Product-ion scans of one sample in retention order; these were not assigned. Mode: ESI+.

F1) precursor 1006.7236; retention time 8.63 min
mz Abund
87.0445 4
89.0602 20
133.0859 15
177.1120 4
311.2939 100
355.3208 2
989.7018 3
1006.7247 11

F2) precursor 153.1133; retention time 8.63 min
mz Abund
85.0765 17
95.0608 15
109.0763 4
110.0716 29
111.0798 14
111.0919 31
112.0872 100
126.1024 4
136.0868 24
153.1133 96

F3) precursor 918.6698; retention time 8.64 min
mz Abund
87.0445 3
89.0602 17
133.0859 14
177.1120 4
311.2940 100
355.3203 2
901.6453 3
918.6710 13

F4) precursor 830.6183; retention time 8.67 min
mz Abund
89.0602 14
133.0859 12
177.1120 4
311.2939 100
813.5924 5
830.6188 15

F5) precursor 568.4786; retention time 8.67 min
mz Abund
85.1017 17
89.0602 100
117.0912 9
133.0859 79
177.1121 34
313.3092 14
327.2009 26
357.3358 12
551.4515 93
568.4776 39

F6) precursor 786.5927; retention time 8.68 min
mz Abund
89.0602 13
133.0859 11
177.1120 3
311.2939 100
769.5661 5
786.5926 12

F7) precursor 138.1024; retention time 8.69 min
mz Abund
80.0499 5
83.0609 8
94.0656 5
95.0607 14
96.0559 7
96.0810 5
97.0399 6
97.0764 24
121.0762 19
138.1025 100

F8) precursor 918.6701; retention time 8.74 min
mz Abund
87.0445 3
89.0602 19
117.0914 2
133.0859 15
177.1120 6
311.2940 100
355.3199 2
901.6465 2
918.6741 16

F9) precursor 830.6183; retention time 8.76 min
mz Abund
89.0602 15
133.0859 13
177.1118 4
311.2940 100
813.5918 4
830.6187 13

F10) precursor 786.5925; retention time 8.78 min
mz Abund
89.0602 12
133.0859 11
177.1118 3
311.2940 100
769.5666 5
786.5928 13

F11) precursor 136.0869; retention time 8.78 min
mz Abund
83.0608 4
93.0452 4
94.0479 3
94.0657 2
95.0609 40
96.0687 25
107.0606 2
109.0763 28
119.0607 5
136.0870 100

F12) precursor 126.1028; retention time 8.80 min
mz Abund
82.0657 9
83.0609 6
84.0562 5
84.0813 6
85.0765 33
86.0843 9
96.0812 5
99.0920 4
109.0763 40
126.1026 100

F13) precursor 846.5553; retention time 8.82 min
mz Abund
89.0601 4
133.0859 4
149.0237 3
193.0494 54
237.0753 3
283.2623 7
311.2939 100
325.1281 2
846.5520 22

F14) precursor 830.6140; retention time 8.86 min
mz Abund
85.1017 3
87.0444 2
89.0602 17
117.0912 3
133.0859 13
177.1119 4
311.2940 100
355.3199 2
813.5906 5
830.6212 17

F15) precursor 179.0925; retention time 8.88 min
mz Abund
95.0608 16
97.0401 19
97.0765 4
111.0919 4
120.0560 4
136.0869 6
137.0822 100
138.1025 9
162.1022 5
179.0927 35

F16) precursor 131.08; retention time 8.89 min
mz Abund
85.0765 89
87.0046 17
88.0047 100
89.9403 10
97.0099 57
98.0477 13
113.9640 13
115.9643 35
121.9662 5
131.0818 5

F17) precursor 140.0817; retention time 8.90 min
mz Abund
82.0657 5
97.0765 9
98.0717 100
99.0558 26
99.0921 8
116.9721 6
122.0714 49
123.0553 6
123.0917 9
140.0817 52

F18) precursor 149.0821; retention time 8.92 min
mz Abund
81.0453 7
85.0403 5
107.0606 13
108.0568 16
108.0685 65
121.0283 4
122.0714 40
132.0557 3
140.0817 10
149.0822 100

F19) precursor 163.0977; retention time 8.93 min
mz Abund
81.0453 44
82.0531 53
95.0608 9
98.0717 4
122.0714 69
123.0792 85
136.0869 26
140.0818 11
146.0712 6
163.0977 100

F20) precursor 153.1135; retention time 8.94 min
mz Abund
85.0766 15
95.0608 16
109.0762 4
110.0716 26
111.0796 22
111.0918 31
112.0872 100
126.1028 3
136.0869 27
153.1133 75

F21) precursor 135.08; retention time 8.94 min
mz Abund
82.0532 3
83.0244 2
84.0323 8
93.0452 100
94.0530 86
95.0611 4
108.0560 2
108.0685 2
135.0790 96

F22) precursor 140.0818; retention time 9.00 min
mz Abund
82.0658 6
97.0765 12
98.0717 100
99.0557 28
99.0921 9
116.9722 7
122.0714 47
123.0555 6
123.0918 14
140.0818 58

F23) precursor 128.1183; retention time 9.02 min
mz Abund
85.0401 2
85.0766 12
111.0919 100
128.1183 14

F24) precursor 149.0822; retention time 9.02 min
mz Abund
81.0453 8
83.0608 3
85.0401 6
107.0607 10
108.0565 14
108.0685 51
121.0287 3
122.0714 41
140.0817 11
149.0823 100

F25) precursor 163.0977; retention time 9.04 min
mz Abund
81.0453 43
82.0531 48
95.0608 9
98.0718 5
122.0715 67
123.0792 84
136.0869 24
140.0818 11
146.0712 7
163.0977 100

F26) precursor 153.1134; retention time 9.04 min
mz Abund
85.0765 10
95.0608 15
109.0762 4
110.0716 20
111.0796 19
111.0919 24
112.0872 100
126.1030 3
136.0869 26
153.1133 63

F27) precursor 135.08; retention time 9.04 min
mz Abund
83.0246 3
84.0323 10
93.0452 100
94.0530 88
95.0609 4
108.0561 3
108.0686 3
135.0791 95

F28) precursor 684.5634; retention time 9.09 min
mz Abund
85.1017 14
89.0602 100
117.0910 16
133.0860 70
177.1119 33
341.3414 12
385.3690 8
415.2545 11
667.5349 51
684.5618 60

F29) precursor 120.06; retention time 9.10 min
mz Abund
79.0297 68
80.0373 7
93.0451 100

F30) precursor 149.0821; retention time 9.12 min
mz Abund
81.0452 9
85.0403 8
107.0607 11
108.0567 21
108.0685 87
109.0763 7
121.0286 5
122.0714 50
140.0817 15
149.0823 100

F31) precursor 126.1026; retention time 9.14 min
mz Abund
81.0453 2
82.0656 9
83.0609 6
84.0562 7
84.0812 8
85.0765 32
86.0843 14
99.0920 5
109.0763 42
126.1026 100

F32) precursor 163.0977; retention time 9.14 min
mz Abund
81.0453 44
82.0531 58
95.0608 10
98.0717 5
122.0715 72
123.0792 85
136.0869 26
140.0817 11
146.0713 6
163.0977 100

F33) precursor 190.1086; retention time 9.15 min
mz Abund
80.0500 9
108.0559 11
122.0713 9
148.0865 12
149.0235 8
149.0820 100
150.0898 15
163.0976 11
173.0822 11
190.1083 54

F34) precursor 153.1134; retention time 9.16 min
mz Abund
85.0765 12
95.0608 16
109.0762 3
110.0716 18
111.0797 19
111.0919 25
112.0872 100
126.1024 3
136.0869 30
153.1132 57

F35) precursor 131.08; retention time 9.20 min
mz Abund
85.0765 89
87.0046 10
88.0048 100
89.9405 14
97.0099 73
98.0479 14
113.9640 8
115.9644 44
116.9720 4
131.0818 11

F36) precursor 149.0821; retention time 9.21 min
mz Abund
81.0450 8
83.0611 4
85.0402 7
107.0606 11
108.0571 17
108.0685 91
109.0763 4
122.0714 37
140.0814 11
149.0824 100

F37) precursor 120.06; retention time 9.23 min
mz Abund
79.0297 71
80.0375 7
93.0452 100

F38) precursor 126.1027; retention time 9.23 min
mz Abund
82.0657 11
83.0610 5
84.0562 4
84.0813 8
85.0766 35
86.0844 15
96.0812 3
99.0921 5
109.0763 43
126.1027 100

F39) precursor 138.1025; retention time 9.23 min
mz Abund
80.0501 6
82.0656 4
83.0610 7
94.0655 5
95.0608 11
96.0560 5
97.0764 29
111.0920 6
121.0762 25
138.1025 100

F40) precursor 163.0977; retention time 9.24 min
mz Abund
81.0453 44
82.0531 49
95.0609 9
121.0764 5
122.0714 64
123.0792 77
136.0870 27
140.0818 7
146.0712 6
163.0977 100

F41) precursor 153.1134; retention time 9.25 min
mz Abund
85.0766 11
95.0608 15
109.0763 4
110.0716 17
111.0797 17
111.0919 24
112.0872 100
126.1025 2
136.0869 29
153.1134 57

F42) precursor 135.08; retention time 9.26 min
mz Abund
83.0245 3
84.0324 11
93.0452 100
94.0530 93
95.0609 3
108.0688 3
135.0791 100

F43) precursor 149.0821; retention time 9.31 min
mz Abund
81.0453 10
85.0402 11
95.0609 4
107.0606 12
108.0568 18
108.0685 87
121.0289 5
122.0713 42
140.0816 15
149.0823 100

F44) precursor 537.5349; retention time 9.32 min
mz Abund
281.2947 67
282.2787 100
299.3052 58
519.5284 3
537.5350 77

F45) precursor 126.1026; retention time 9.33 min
mz Abund
82.0657 10
83.0609 5
84.0562 4
84.0813 8
85.0765 36
86.0843 16
96.0811 2
99.0920 5
109.0763 43
126.1026 100

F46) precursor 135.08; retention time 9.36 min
mz Abund
83.0245 2
84.0323 9
93.0452 100
94.0530 91
95.0608 4
108.0686 3
135.0790 98

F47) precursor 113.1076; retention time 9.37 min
mz Abund
79.0548 5
81.0578 4
82.0657 3
83.0609 41
85.0766 3
86.0605 3
95.0610 4
96.0447 3
96.0812 100
113.1075 68

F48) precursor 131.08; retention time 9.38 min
mz Abund
85.0766 47
87.0044 13
88.0047 100
89.9405 8
97.0099 65
98.0479 9
113.9638 11
115.9644 39
116.9720 8
131.0819 7

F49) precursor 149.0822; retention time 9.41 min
mz Abund
81.0453 10
85.0402 7
107.0606 14
108.0568 18
108.0684 95
109.0761 8
121.0287 5
122.0714 41
140.0817 13
149.0821 100

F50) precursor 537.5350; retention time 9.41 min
mz Abund
281.2947 58
282.2787 100
299.3052 53
519.5247 3
537.5350 63

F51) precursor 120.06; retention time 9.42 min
mz Abund
79.0297 76
80.0374 7
93.0452 100

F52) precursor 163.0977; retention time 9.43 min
mz Abund
81.0453 42
82.0531 51
95.0608 10
121.0763 3
122.0715 65
123.0793 81
136.0869 25
140.0819 9
146.0714 5
163.0977 100

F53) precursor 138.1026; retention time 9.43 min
mz Abund
80.0500 7
83.0609 6
94.0656 5
95.0608 9
96.0560 7
97.0402 5
97.0764 28
111.0920 6
121.0762 27
138.1025 100

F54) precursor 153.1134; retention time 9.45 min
mz Abund
85.0765 10
95.0608 15
109.0762 4
110.0716 15
111.0796 15
111.0918 23
112.0872 100
126.1027 3
136.0869 33
153.1133 59

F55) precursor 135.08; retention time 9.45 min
mz Abund
82.0530 2
83.0244 2
84.0324 10
93.0452 100
94.0530 90
95.0608 4
108.0685 3
135.0790 95

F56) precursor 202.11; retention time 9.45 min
mz Abund
79.0296 3
93.0452 3
120.0558 11
134.0712 3
161.0821 100
162.0892 5
175.0975 6
179.0927 12
202.1085 41

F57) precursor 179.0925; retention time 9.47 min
mz Abund
95.0608 16
97.0400 30
97.0765 5
111.0919 5
136.0868 8
137.0821 100
138.0662 5
138.1026 13
162.1024 10
179.0927 45

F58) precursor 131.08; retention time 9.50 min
mz Abund
85.0765 29
87.0046 10
88.0047 100
89.9407 10
97.0099 63
98.0478 4
113.9641 8
115.9644 33
116.9720 6
131.0817 5

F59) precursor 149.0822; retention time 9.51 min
mz Abund
81.0452 10
85.0401 9
107.0607 13
108.0570 17
108.0685 93
121.0287 4
122.0714 46
132.0557 5
140.0814 12
149.0822 100

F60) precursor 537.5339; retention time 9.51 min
mz Abund
281.2947 63
282.2787 100
299.3051 55
519.5259 3
537.5349 69

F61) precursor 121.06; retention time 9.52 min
mz Abund
80.0376 5
80.0501 4
81.0453 89
93.0454 2
93.0702 2
94.0485 3
94.0656 3
106.0403 6
121.0638 100

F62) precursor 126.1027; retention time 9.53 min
mz Abund
81.0453 2
82.0657 9
83.0608 4
84.0561 7
84.0813 7
85.0765 37
86.0844 18
99.0920 6
109.0763 44
126.1026 100

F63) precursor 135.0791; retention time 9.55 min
mz Abund
81.0453 2
82.0531 2
83.0246 3
84.0323 10
93.0452 98
94.0530 96
95.0610 4
108.0686 3
135.0790 100

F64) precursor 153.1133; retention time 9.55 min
mz Abund
85.0765 9
95.0608 15
109.0764 3
110.0716 13
111.0796 17
111.0918 23
112.0872 100
126.1025 2
136.0869 29
153.1133 48

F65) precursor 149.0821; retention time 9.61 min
mz Abund
81.0453 7
85.0401 7
107.0605 12
108.0570 16
108.0685 96
121.0285 4
122.0714 42
132.0558 4
140.0815 14
149.0823 100

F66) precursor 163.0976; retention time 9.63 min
mz Abund
81.0453 39
82.0531 48
95.0607 8
98.0715 4
122.0714 68
123.0792 72
136.0869 26
140.0819 7
146.0711 5
163.0976 100

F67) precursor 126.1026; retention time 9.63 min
mz Abund
82.0657 11
83.0609 5
84.0562 6
84.0813 9
85.0765 39
86.0843 19
97.0765 2
99.0920 6
109.0763 47
126.1026 100

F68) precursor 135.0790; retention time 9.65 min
mz Abund
82.0530 2
83.0247 2
84.0323 9
93.0452 100
94.0530 89
95.0607 4
108.0688 2
135.0791 92

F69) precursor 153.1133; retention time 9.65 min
mz Abund
85.0766 8
95.0608 15
109.0764 4
110.0715 12
111.0798 11
111.0919 23
112.0872 100
136.0868 32
153.1132 52

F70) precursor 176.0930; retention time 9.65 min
mz Abund
82.0531 21
93.0452 3
94.0530 13
95.0608 9
108.0685 5
134.0713 34
135.0791 100
136.0743 3
153.0893 4
161.0820 4

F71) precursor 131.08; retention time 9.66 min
mz Abund
85.0766 21
87.0045 9
88.0047 100
89.9405 6
97.0099 67
98.0478 5
106.0148 4
113.9639 6
115.9643 37
116.9718 6

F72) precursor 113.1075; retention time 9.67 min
mz Abund
79.0551 4
81.0578 4
82.0658 4
83.0609 46
85.0764 3
90.0012 3
95.0607 4
96.0812 100
99.0063 3
113.1075 61

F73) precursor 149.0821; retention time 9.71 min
mz Abund
81.0453 7
85.0403 4
107.0607 10
108.0572 14
108.0685 100
109.0759 4
122.0714 29
140.0817 10
149.0822 69

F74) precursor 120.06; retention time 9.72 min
mz Abund
79.0297 70
80.0375 7
93.0452 100
111.0559 3

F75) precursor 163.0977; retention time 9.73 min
mz Abund
81.0453 51
82.0531 65
95.0608 9
98.0716 5
122.0714 79
123.0792 96
136.0869 27
140.0818 13
146.0715 4
163.0977 100

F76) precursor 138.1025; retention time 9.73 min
mz Abund
80.0500 5
82.0656 4
83.0609 5
95.0608 9
96.0560 4
97.0400 5
97.0764 29
111.0919 5
121.0762 24
138.1025 100

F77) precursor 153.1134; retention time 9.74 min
mz Abund
85.0766 9
95.0608 16
109.0763 3
110.0716 11
111.0680 2
111.0797 15
111.0919 24
112.0872 100
136.0869 30
153.1133 48

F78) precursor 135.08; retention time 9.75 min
mz Abund
83.0245 3
84.0323 10
93.0452 100
94.0530 94
95.0609 3
108.0686 3
135.0791 98

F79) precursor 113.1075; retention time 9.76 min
mz Abund
79.0548 4
81.0579 4
82.0657 3
83.0609 35
85.0764 2
86.0604 3
94.0653 2
95.0607 3
96.0812 100
113.1075 63

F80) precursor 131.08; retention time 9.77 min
mz Abund
85.0765 28
87.0045 6
88.0047 100
89.9405 8
97.0099 56
98.0479 6
113.9640 7
115.9642 37
116.9722 8
131.0822 6

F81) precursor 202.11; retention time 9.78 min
mz Abund
79.0295 3
93.0452 2
120.0557 11
134.0712 3
161.0820 100
162.0898 4
175.0972 3
178.9597 4
179.0925 11
202.1084 33

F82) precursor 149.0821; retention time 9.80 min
mz Abund
81.0453 8
85.0401 7
107.0606 14
108.0572 15
108.0685 100
109.0634 3
121.0287 4
122.0713 35
140.0814 11
149.0820 94

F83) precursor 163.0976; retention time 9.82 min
mz Abund
81.0453 48
82.0531 56
95.0608 10
98.0716 4
122.0714 76
123.0792 85
136.0869 27
140.0818 12
146.0713 4
163.0977 100

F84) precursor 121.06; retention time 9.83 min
mz Abund
80.0375 5
80.0501 3
81.0453 97
93.0452 2
94.0485 2
94.0657 4
106.0403 6
121.0638 100

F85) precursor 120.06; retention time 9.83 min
mz Abund
79.0297 78
80.0373 4
93.0452 100

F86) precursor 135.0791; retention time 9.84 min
mz Abund
83.0246 2
84.0323 9
93.0452 100
94.0530 92
95.0608 4
108.0687 2
135.0791 98

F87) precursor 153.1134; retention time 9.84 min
mz Abund
85.0765 8
95.0608 15
109.0765 4
110.0715 13
111.0797 16
111.0919 22
112.0872 100
136.0869 29
153.1133 50

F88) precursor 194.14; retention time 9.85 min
mz Abund
85.0766 15
110.0716 24
111.0919 35
112.0872 46
136.0867 55
151.0977 19
152.1180 16
153.1132 43
177.1133 76
194.1399 100

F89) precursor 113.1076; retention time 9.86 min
mz Abund
79.0548 5
81.0579 4
82.0657 3
83.0609 33
86.0606 3
90.0011 3
95.0607 4
96.0448 3
96.0812 100
113.1075 63

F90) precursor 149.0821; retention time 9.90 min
mz Abund
81.0452 6
85.0401 6
107.0607 11
108.0685 100
109.0635 2
109.0759 3
121.0282 4
122.0713 39
140.0815 10
149.0820 78

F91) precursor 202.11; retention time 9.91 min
mz Abund
79.0297 3
93.0449 3
120.0557 11
134.0713 4
161.0820 100
162.0900 4
175.0977 5
178.9595 3
179.0925 13
202.1085 38

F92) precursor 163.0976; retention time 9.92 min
mz Abund
81.0453 49
82.0531 63
95.0608 9
98.0717 5
122.0714 76
123.0792 96
136.0869 25
140.0818 12
146.0711 5
163.0977 100

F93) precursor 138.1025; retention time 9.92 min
mz Abund
80.0501 5
83.0609 5
94.0655 4
95.0608 9
96.0560 6
97.0400 6
97.0764 28
111.0919 6
121.0762 24
138.1025 100

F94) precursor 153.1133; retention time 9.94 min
mz Abund
85.0766 8
95.0609 15
109.0762 3
110.0717 10
111.0797 12
111.0919 20
112.0872 100
126.1026 2
136.0869 31
153.1133 48

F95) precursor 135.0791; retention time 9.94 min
mz Abund
82.0530 2
83.0245 3
84.0323 8
93.0452 100
94.0530 91
95.0610 5
108.0685 3
135.0791 94

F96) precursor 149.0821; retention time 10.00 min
mz Abund
81.0452 7
85.0401 9
107.0608 11
108.0568 18
108.0685 84
109.0765 5
121.0288 5
122.0715 40
140.0815 12
149.0823 100

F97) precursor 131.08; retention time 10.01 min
mz Abund
85.0766 29
87.0049 6
88.0048 100
89.9409 6
97.0100 58
98.0481 6
106.0155 5
107.9511 5
115.9643 33
116.9719 7

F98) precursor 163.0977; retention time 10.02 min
mz Abund
81.0453 43
82.0531 50
95.0607 9
98.0717 4
122.0714 70
123.0792 79
136.0869 24
140.0817 10
146.0710 6
163.0976 100

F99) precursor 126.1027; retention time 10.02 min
mz Abund
82.0657 10
83.0610 5
84.0561 8
84.0813 8
85.0766 38
86.0844 21
97.0765 3
99.0920 5
109.0763 45
126.1027 100

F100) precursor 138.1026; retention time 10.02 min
mz Abund
80.0500 5
83.0609 5
94.0655 4
95.0608 8
96.0561 8
97.0400 7
97.0764 27
111.0919 6
121.0762 23
138.1025 100

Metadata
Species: Homo sapiens
Instrument: Q Exactive
Method: Q Exactive
Material: feces
Data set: AMG SeedGrant
